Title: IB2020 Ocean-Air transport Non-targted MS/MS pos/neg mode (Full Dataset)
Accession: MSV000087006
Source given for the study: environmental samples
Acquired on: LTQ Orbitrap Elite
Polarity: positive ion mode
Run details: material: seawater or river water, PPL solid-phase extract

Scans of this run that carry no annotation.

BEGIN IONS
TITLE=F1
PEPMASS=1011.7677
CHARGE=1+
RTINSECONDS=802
1011.7620 999
367.1113 283
411.1378 236
531.3857 203
487.3578 184
323.0851 181
575.4117 155
455.1629 135
453.3172 110
619.4384 110
499.1882 81
663.4595 67
443.3335 67
469.3448 64
END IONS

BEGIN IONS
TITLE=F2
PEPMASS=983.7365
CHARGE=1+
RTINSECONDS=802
983.7318 999
783.5371 23
143.0606 18
549.3934 14
270.1881 13
860.4967 13
635.1545 12
688.6122 12
154.9105 11
116.8718 11
197.1831 11
533.4872 11
183.9354 11
60.8864 10
END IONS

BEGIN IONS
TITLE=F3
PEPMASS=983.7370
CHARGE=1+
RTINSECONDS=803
983.7322 999
441.1206 13
214.7521 12
357.0715 12
953.7118 12
117.9763 12
757.0853 12
62.9084 12
136.9964 11
206.9228 11
579.3099 11
423.0607 11
173.1037 10
END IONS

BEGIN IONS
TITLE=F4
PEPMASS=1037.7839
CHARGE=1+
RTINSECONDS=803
1037.7825 999
227.1995 31
705.1195 10
321.9734 9
714.7101 9
715.1395 9
882.5858 8
145.9236 7
93.9264 7
68.0822 7
74.9003 7
55.0632 7
50.9738 6
END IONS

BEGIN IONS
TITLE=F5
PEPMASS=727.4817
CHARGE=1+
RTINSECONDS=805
727.4790 999
641.3686 6
END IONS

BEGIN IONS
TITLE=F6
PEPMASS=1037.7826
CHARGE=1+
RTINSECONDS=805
1037.7826 999
227.2010 15
242.0337 9
845.7967 7
481.7506 7
291.8550 7
245.1817 6
972.2858 6
407.0592 6
57.0008 6
305.7829 6
END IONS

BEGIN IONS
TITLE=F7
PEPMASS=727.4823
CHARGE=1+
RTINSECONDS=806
727.4796 999
END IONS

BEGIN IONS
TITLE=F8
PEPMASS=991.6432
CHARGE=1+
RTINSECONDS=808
991.6362 999
771.6287 12
141.8498 11
193.7791 10
707.9062 10
96.0914 10
950.4227 9
293.8714 9
853.7805 9
122.0270 9
563.4039 9
130.9719 8
78.9622 8
59.0860 8
END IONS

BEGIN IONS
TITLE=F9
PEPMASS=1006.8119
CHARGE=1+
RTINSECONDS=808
311.2931 999
309.2778 797
337.3074 85
283.2625 75
587.5803 59
899.8997 56
683.8360 55
863.6199 53
215.8385 52
582.9103 51
119.8864 49
352.1735 48
676.1805 47
699.1193 47
END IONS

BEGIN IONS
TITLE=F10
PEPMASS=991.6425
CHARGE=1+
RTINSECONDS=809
991.6367 999
169.0243 14
124.9987 11
297.8080 11
979.0407 10
121.1108 10
188.0327 10
601.0305 10
855.5092 10
382.2737 10
64.0411 10
152.0243 10
909.1020 9
196.0365 9
END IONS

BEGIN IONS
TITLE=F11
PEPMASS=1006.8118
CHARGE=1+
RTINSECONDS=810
311.2929 999
309.2773 924
283.2632 36
END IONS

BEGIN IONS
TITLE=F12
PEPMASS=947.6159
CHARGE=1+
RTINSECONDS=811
947.6107 999
335.3284 33
379.3549 21
227.1998 21
579.2376 10
646.6136 9
171.8712 9
264.1716 9
662.2645 9
276.1243 8
683.3787 8
306.0265 8
72.9157 8
283.9879 8
END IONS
